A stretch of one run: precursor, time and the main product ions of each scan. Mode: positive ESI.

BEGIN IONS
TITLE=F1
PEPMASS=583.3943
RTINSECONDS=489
558.012 47
581.293 70
583.393 999
END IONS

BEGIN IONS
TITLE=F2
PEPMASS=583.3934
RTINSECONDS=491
558.023 37
583.393 999
END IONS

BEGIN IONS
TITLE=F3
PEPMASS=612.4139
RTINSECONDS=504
283.262 119
284.271 53
315.093 36
609.341 185
610.343 118
612.414 999
END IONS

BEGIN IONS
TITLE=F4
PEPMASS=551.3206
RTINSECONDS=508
295.197 39
313.206 30
421.189 30
449.256 92
450.257 26
451.270 49
452.264 22
477.245 76
478.250 30
495.249 42
496.267 22
549.303 60
551.319 999
END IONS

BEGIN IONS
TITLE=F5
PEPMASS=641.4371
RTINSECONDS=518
311.291 25
641.435 999
END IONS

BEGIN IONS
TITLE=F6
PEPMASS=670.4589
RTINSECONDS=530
669.487 20
670.456 999
END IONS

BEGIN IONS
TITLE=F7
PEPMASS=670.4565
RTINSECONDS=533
184.891 18
407.202 21
667.409 14
670.457 999
END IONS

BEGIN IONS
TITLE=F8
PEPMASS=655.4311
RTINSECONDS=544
337.121 59
338.101 88
632.422 59
655.433 999
END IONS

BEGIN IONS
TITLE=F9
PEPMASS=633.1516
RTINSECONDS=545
223.070 16
225.066 15
269.001 18
299.062 19
355.071 21
356.067 20
357.066 28
358.076 14
373.102 15
633.152 999
END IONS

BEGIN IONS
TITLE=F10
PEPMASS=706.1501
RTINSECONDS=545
703.438 50
703.530 52
706.148 999
END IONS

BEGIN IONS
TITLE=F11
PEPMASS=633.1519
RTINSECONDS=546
184.893 7
207.036 10
223.064 18
225.062 15
226.057 7
268.996 9
281.049 9
282.054 14
283.053 9
285.007 8
287.007 7
299.064 14
300.066 9
301.074 6
342.024 9
355.071 10
356.074 9
357.068 38
373.099 7
630.488 7
633.150 999
END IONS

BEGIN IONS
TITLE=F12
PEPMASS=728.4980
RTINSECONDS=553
184.892 32
724.972 48
725.159 40
725.492 187
725.829 94
726.494 32
726.827 40
728.499 999
END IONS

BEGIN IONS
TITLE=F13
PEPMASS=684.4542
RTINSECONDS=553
87.046 62
115.077 53
661.954 45
680.942 112
681.448 123
681.944 55
684.455 999
END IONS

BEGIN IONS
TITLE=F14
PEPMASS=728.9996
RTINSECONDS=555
725.490 72
725.823 81
726.163 42
726.488 21
727.462 16
729.001 999
END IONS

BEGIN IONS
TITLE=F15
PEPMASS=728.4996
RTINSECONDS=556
725.490 46
725.837 43
726.163 39
726.248 8
726.499 14
728.498 999
END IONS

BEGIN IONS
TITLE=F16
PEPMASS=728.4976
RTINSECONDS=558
184.890 9
337.106 40
338.108 9
707.146 9
725.164 11
725.496 46
725.831 73
726.165 28
726.502 21
728.498 999
END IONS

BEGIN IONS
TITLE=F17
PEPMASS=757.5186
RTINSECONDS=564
184.073 40
184.890 35
284.815 56
285.818 41
757.518 999
END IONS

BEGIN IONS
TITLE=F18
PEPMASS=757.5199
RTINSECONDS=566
757.429 18
757.519 999
757.906 17
END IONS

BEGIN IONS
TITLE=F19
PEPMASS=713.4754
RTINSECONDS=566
115.078 44
117.091 67
184.891 64
186.127 48
284.824 39
467.311 37
554.867 37
690.473 63
690.982 44
713.476 999
END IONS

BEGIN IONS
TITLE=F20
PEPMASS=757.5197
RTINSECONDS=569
756.511 87
756.616 5
757.011 63
757.262 8
757.519 999
END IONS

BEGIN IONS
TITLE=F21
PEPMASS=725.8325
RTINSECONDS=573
190.901 27
722.530 33
725.830 999
END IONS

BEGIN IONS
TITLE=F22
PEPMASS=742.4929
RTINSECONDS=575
226.957 52
679.487 49
742.497 999
END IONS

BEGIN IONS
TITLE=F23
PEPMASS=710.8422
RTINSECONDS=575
707.169 441
708.172 924
709.169 999
END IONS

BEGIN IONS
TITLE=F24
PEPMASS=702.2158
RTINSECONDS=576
73.047 123
147.070 73
149.046 85
207.033 102
223.064 383
224.068 99
225.050 93
267.001 222
281.053 305
282.050 86
285.011 237
297.082 54
299.065 279
300.063 63
341.020 343
342.017 62
343.015 88
355.072 999
356.073 437
357.069 173
359.029 209
360.034 109
371.103 216
372.100 61
429.093 194
430.092 92
431.092 59
445.131 58
END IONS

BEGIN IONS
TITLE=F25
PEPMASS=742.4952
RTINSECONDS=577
342.776 35
719.492 74
742.496 999
END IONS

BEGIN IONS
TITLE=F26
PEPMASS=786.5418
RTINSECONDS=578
284.816 22
783.177 11
783.536 72
783.873 94
784.203 70
784.539 27
784.872 17
786.541 999
END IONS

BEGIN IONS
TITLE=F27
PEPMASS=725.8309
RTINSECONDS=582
685.429 13
725.832 999
END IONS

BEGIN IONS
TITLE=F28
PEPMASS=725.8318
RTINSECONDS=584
685.457 15
725.831 999
END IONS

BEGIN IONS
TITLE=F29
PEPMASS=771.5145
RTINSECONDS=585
115.076 70
175.133 43
186.125 60
195.146 42
331.213 44
344.769 45
387.235 52
389.249 112
409.267 42
447.294 96
505.337 47
561.365 43
563.372 91
564.384 42
621.420 105
677.448 48
679.454 55
737.497 41
748.532 64
749.027 44
769.176 48
771.516 999
END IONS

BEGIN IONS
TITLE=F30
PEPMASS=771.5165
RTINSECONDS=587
115.075 34
117.095 38
337.110 41
387.235 56
505.326 38
748.504 48
749.014 40
771.518 999
END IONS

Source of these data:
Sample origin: Homo sapiens
Instrument: maXis
Preparation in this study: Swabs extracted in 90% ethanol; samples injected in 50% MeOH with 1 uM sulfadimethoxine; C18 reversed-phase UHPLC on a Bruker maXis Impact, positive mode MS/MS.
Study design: Pregnant participants took a probiotic supplement intended to promote a vaginal microbiome associated with lower risk of spontaneous preterm birth. Vaginal swabs, rectal swabs and urine were collected before and after supplementation and profiled by untargeted LC-MS/MS.
Clinical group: pregnant
Method: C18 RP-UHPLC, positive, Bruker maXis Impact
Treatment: before probiotic supplement
Material: vaginal swab
Title: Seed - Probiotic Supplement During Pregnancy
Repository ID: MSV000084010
